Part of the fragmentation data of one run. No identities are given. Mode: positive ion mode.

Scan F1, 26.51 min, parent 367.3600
peak_list = {
    95.1320: 16,
    109.1449: 23,
    123.1536: 100,
    125.1634: 17,
    137.1376: 37,
    139.1804: 10,
    151.1853: 22,
    153.1143: 6,
    177.2282: 6,
    185.2263: 13,
    205.2418: 17,
    211.1793: 6,
    223.2812: 9,
    225.2842: 6,
    255.2824: 5,
    279.3179: 5,
    311.3506: 63,
    350.4130: 16
}

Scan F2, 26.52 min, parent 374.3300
peak_list = {
    146.1172: 4,
    344.3308: 5,
    359.3052: 100,
    374.3287: 93
}

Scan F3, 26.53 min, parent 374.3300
peak_list = {
    146.0170: 12,
    160.1967: 5,
    163.2130: 4,
    205.2314: 5,
    230.2711: 9,
    234.2415: 6,
    248.2879: 10,
    288.3440: 29,
    313.8269: 6,
    316.3325: 12,
    330.3943: 6,
    357.4161: 35,
    358.4276: 17,
    360.1697: 100
}

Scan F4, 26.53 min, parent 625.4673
peak_list = {
    376.2586: 11,
    440.2899: 9,
    496.3519: 86,
    524.3472: 22,
    580.4095: 100
}

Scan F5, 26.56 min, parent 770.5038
peak_list = {
    275.1743: 4,
    293.1852: 14,
    365.1847: 4,
    376.2585: 100,
    382.2112: 14,
    383.1950: 10,
    465.2843: 18,
    466.2686: 96,
    483.2947: 32,
    484.2789: 5,
    549.3421: 23,
    567.3523: 35,
    668.4365: 13,
    686.4471: 10,
    770.5037: 46
}

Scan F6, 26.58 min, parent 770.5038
peak_list = {
    293.2717: 5,
    376.3912: 71,
    466.4272: 100,
    549.5110: 22,
    567.5257: 82,
    568.1879: 4,
    668.5685: 87,
    752.7316: 6
}

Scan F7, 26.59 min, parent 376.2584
peak_list = {
    167.2063: 66,
    218.2594: 100,
    294.2139: 63,
    308.3669: 58,
    313.2794: 91,
    317.3918: 99,
    330.3489: 60
}

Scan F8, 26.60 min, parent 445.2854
peak_list = {
    389.2233: 100,
    445.2857: 47
}

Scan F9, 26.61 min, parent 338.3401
peak_list = {
    109.0513: 14,
    110.1167: 9,
    123.1598: 13,
    126.1235: 9,
    135.1636: 18,
    151.1621: 11,
    152.1324: 12,
    166.0843: 8,
    179.1904: 9,
    195.1935: 10,
    198.2505: 42,
    199.1653: 11,
    226.2801: 100,
    306.3391: 18,
    322.3529: 21
}

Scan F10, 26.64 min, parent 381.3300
peak_list = {
    321.3581: 7,
    325.3596: 6,
    363.4504: 100,
    364.3725: 7
}

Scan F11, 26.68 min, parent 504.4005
peak_list = {
    138.1806: 13,
    209.1841: 5,
    251.1324: 7,
    321.3255: 29,
    361.2663: 6,
    364.4197: 14,
    377.3114: 43,
    378.2639: 22,
    391.4724: 17,
    392.4149: 76,
    444.5227: 15,
    445.5085: 5,
    448.4395: 6,
    459.4583: 15,
    472.5731: 9,
    476.5574: 100,
    485.5661: 15,
    486.5506: 28,
    487.4704: 31
}

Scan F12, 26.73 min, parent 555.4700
peak_list = {
    369.3017: 6,
    437.4836: 4,
    442.4786: 11,
    443.4520: 9,
    463.6819: 4,
    474.6837: 5,
    479.6597: 5,
    481.4871: 5,
    491.7035: 4,
    492.6858: 17,
    495.6898: 13,
    497.4350: 18,
    498.5435: 70,
    499.5664: 100,
    509.6820: 10,
    510.6801: 10,
    511.6043: 5,
    517.5504: 4,
    519.7739: 9,
    520.6421: 5,
    523.6124: 12,
    536.6841: 19,
    537.6362: 97,
    538.6364: 34,
    540.6645: 4,
    546.4713: 19,
    547.1533: 18
}

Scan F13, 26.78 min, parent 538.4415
peak_list = {
    281.1225: 5,
    283.1870: 6,
    314.3583: 5,
    426.5177: 100,
    464.6576: 5,
    475.5716: 5,
    478.5807: 7,
    492.6702: 6,
    493.5861: 12,
    505.2418: 16,
    519.7361: 10,
    520.7602: 63,
    521.4675: 76
}

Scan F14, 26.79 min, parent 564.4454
peak_list = {
    123.1167: 5,
    138.1274: 5,
    140.1428: 9,
    309.2777: 59,
    310.2810: 100
}

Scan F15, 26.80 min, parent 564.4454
peak_list = {
    546.9014: 6,
    547.7202: 49,
    548.6251: 100,
    549.2894: 5
}

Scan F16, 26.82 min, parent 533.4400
peak_list = {
    405.4229: 100,
    406.0282: 7,
    475.5462: 6,
    515.5795: 14,
    516.5333: 6,
    524.6289: 19
}

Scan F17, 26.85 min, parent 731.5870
peak_list = {
    184.0729: 5,
    465.3412: 17,
    533.4039: 43,
    577.4661: 21,
    618.4800: 9,
    619.4647: 95,
    645.5278: 15,
    731.5901: 100
}

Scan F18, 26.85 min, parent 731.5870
peak_list = {
    466.5145: 5,
    533.6034: 13,
    577.6708: 4,
    618.7404: 15,
    619.6519: 100,
    620.3702: 7,
    645.7404: 13
}

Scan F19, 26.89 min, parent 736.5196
peak_list = {
    171.1711: 44,
    227.2681: 100,
    487.4111: 4,
    718.9484: 11,
    719.6858: 62
}

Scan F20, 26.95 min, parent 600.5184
peak_list = {
    376.4254: 16,
    487.6847: 5,
    488.5650: 100,
    489.2379: 6,
    582.6984: 4
}

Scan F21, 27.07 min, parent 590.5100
peak_list = {
    323.3532: 6,
    366.3726: 10,
    435.5048: 21,
    477.5500: 9,
    478.5154: 100,
    572.6459: 16,
    573.5436: 15
}

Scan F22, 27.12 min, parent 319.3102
peak_list = {
    150.1402: 5,
    161.2041: 6,
    165.2156: 15,
    203.2403: 9,
    235.2014: 8,
    273.2889: 100,
    275.0275: 6,
    302.1745: 5
}

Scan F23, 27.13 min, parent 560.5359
peak_list = {
    205.1927: 12,
    310.3032: 6,
    336.3992: 85,
    373.4099: 5,
    422.1673: 62,
    423.0724: 13,
    431.5032: 6,
    450.3795: 6,
    459.5439: 10,
    487.6688: 7,
    498.8361: 6,
    500.5014: 18,
    501.6858: 22,
    503.5235: 12,
    504.4637: 22,
    505.1898: 6,
    514.6997: 8,
    515.5828: 21,
    516.7550: 7,
    524.7957: 15,
    525.6512: 11,
    528.6578: 10,
    541.7867: 32,
    542.6522: 100,
    543.6124: 55,
    544.6073: 10
}

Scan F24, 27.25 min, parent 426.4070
peak_list = {
    363.3564: 15,
    367.4224: 7,
    383.7428: 5,
    384.7419: 4,
    392.6708: 9,
    397.6669: 5,
    409.4853: 100,
    410.4857: 5,
    417.8162: 6
}

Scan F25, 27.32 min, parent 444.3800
peak_list = {
    109.1006: 5,
    121.1006: 5,
    123.1160: 6,
    126.8689: 3,
    137.8537: 4,
    149.0592: 9,
    177.1610: 4,
    181.0286: 3,
    182.0149: 3,
    186.1481: 7,
    187.1517: 10,
    266.3193: 4,
    297.3330: 11,
    311.2940: 9,
    315.2188: 4,
    317.2977: 4,
    371.3461: 5,
    416.0186: 4,
    425.4163: 7,
    426.3330: 8,
    444.3846: 100
}

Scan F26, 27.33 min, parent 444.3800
peak_list = {
    381.2493: 13,
    387.3834: 10,
    388.4604: 30,
    408.4729: 6,
    426.5080: 100,
    427.4410: 35
}

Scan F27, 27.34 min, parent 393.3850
peak_list = {
    123.0879: 42,
    127.1540: 20,
    149.1619: 37,
    165.2062: 33,
    205.1544: 18,
    207.2365: 23,
    225.2267: 17,
    272.2502: 15,
    277.2627: 24,
    307.3499: 21,
    309.3495: 48,
    337.3970: 100,
    338.1005: 19,
    349.6880: 29,
    374.6743: 84
}

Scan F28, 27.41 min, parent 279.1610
peak_list = {
    149.1027: 19,
    205.1108: 100,
    205.8062: 9,
    261.3048: 12
}

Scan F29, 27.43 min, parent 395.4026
peak_list = {
    99.1338: 100,
    140.1800: 84,
    155.1606: 44,
    339.3678: 49,
    378.4418: 18
}

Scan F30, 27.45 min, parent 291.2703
peak_list = {
    111.1432: 82,
    135.0424: 22,
    138.0686: 12,
    147.0895: 21,
    163.1653: 70,
    164.0628: 9,
    167.1221: 15,
    189.2438: 100,
    189.8885: 15,
    195.2264: 15,
    202.1450: 9,
    217.2734: 48,
    234.2923: 13,
    274.2128: 68
}

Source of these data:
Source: Homo sapiens
Acquired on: LTQ Orbitrap Velos
This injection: treatment: icMERS-CoV infection; method: lipidomics LC-MS/MS positive mode, HSS T3 column, LTQ Orbitrap Velos; material: primary human airway epithelial cells; time: 24 h
Study: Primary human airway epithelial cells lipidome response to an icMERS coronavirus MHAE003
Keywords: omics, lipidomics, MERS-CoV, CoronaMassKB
